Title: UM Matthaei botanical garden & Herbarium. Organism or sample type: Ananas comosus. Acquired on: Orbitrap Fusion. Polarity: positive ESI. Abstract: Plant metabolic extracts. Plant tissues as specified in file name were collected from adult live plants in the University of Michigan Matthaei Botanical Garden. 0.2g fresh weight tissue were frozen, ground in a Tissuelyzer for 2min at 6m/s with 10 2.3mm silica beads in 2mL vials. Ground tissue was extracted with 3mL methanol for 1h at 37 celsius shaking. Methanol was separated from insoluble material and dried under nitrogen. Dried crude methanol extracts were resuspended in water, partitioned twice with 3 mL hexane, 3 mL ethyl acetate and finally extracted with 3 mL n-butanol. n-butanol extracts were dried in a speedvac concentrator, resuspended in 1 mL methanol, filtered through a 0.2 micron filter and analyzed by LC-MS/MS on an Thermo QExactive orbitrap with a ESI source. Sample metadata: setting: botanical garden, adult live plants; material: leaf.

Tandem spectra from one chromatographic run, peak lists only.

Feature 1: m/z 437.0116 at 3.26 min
strong (>30%): 262.9946 437.0111
medium (5-30%): 236.9980 244.9833
weak (<5%): 79.9053 88.9786 103.0135 106.9896 132.9869 156.9874 172.9987 218.9868 263.1385 281.0043 289.2538 384.1704 401.3778

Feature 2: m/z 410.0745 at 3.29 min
strong (>30%): 129.0184 147.0287 173.0249 219.0308
medium (5-30%): 157.0133 175.0237 201.0207 329.0306 357.0255 375.0377
weak (<5%): 96.0518 105.9931 139.0027 201.1224 248.0526 259.3138 359.4422 369.1162 406.9260

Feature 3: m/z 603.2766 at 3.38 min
strong (>30%): 188.0705 205.0974
medium (5-30%): 461.4062
weak (<5%): 68.0309 89.0071 164.0829 261.2214

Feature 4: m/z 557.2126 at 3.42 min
strong (>30%): 321.0856
medium (5-30%): 201.0074 219.0172 237.0280 293.0907 311.1011 339.0965
weak (<5%): 182.9967 437.1338 511.2079

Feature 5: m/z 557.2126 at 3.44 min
strong (>30%): 321.0856
medium (5-30%): 201.0078 219.0175 237.0279 293.0905 311.1021 339.0953 557.2178
weak (<5%): 182.9969 224.8316 247.0127 300.1283 338.3098 451.3651 511.2096

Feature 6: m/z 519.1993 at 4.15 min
strong (>30%): 204.0656
medium (5-30%): 166.0862 207.0653 357.1439
weak (<5%): 136.0757 138.0911 172.0387 190.0502 325.1177 334.0929 339.1337

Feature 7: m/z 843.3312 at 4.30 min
strong (>30%): 329.1126 613.2266 631.2388 663.2661
medium (5-30%): 97.9880 181.0486 224.0923 257.1278 275.1402 301.1183 311.1047 340.3777 357.1080 361.1396 370.8527 427.0047 429.3251 478.1653 512.4493 529.6169 538.1822 567.2257 595.2156 603.2424 645.2546 681.2824 781.1240 830.7773

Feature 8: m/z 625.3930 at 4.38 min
strong (>30%): 183.1488 211.1438 317.0654 437.2767 512.3079 550.3622 625.3925
medium (5-30%): 170.1861 188.8087 199.1439 227.1385 324.1912 341.8587 361.0896 379.1003 409.2806 415.2552 479.1185 522.3665

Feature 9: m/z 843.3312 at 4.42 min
strong (>30%): 301.1180 329.1124 613.2277 631.2398 663.2680
medium (5-30%): 60.9376 109.1175 126.9028 207.0658 257.1282 275.1395 283.1067 311.1016 311.6774 326.2121 361.1360 392.2249 506.1566 585.2334 595.2208 603.2404 645.2546 674.1114
weak (<5%): 124.9629

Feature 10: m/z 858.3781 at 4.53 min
strong (>30%): 70.0657 229.1546 390.0969 513.1637
medium (5-30%): 266.1499 294.1460 335.0914 357.0755 375.0890 393.0973 402.0998 408.1083 420.1092 428.1428 438.1208 456.1285 485.1704 505.1554 527.4354 545.0968 553.1828 558.1862 576.1953 648.2490 666.2657 684.2731 745.8582 840.3470

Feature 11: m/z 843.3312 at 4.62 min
strong (>30%): 257.1284 301.1181 329.1132 613.2288 631.2396 663.2671
medium (5-30%): 207.0651 269.0922 275.1395 283.1087 285.1228 287.1039 311.1032 357.1088 361.1382 389.1371 506.1553 536.8364 538.1832 585.2390 595.2209 603.2428 645.2592 681.2693
weak (<5%): 137.0961 368.3942 480.1759 609.2142

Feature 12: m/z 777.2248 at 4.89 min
strong (>30%): 331.0810 361.0917 615.1704
medium (5-30%): 207.0654 329.0657 346.0683 359.0754 360.0835
weak (<5%): 95.9140 291.9080 341.0656 342.0716 462.0899

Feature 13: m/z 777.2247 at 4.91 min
strong (>30%): 361.0915 615.1706
medium (5-30%): 329.0664 346.0670 359.0767 360.0831
weak (<5%): 72.8850 78.0011 78.8847 109.0284 207.0653 323.0546 331.0801 341.0651 342.0745 399.8118 435.3270 493.1334 571.7492

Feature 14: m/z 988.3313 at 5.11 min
strong (>30%): 207.0652
medium (5-30%): 127.0391 175.0390 177.0545 339.1073 351.1078 369.1179
weak (<5%): 109.0286 321.0967

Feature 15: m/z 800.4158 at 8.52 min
strong (>30%): 305.1197 333.1511
medium (5-30%): 184.0732 304.1114 307.2276 332.1432 335.2575 379.1568 407.1878 567.4412
weak (<5%): 55.9351 81.0705 93.0705 95.0860 121.1013 146.9818 250.0652 278.0958 302.0943 306.1272 323.1300 330.1258 334.1592 348.1362 378.1506 406.1818 617.4568 640.3803

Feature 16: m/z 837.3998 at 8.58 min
strong (>30%): 305.1195 333.1511 523.1959
medium (5-30%): 119.9256 156.0449 235.8003 307.2276 346.1436 379.1565 469.2805 639.3661 745.9180

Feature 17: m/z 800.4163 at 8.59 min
strong (>30%): 305.1196 333.1508
medium (5-30%): 55.9355 82.8668 146.9821 184.0735 270.7095 290.7138 304.1132 307.2271 332.1448 334.1603 335.2588 407.1877 567.4449 617.4546 640.3843 745.8345
weak (<5%): 93.0705 186.8990 253.7600
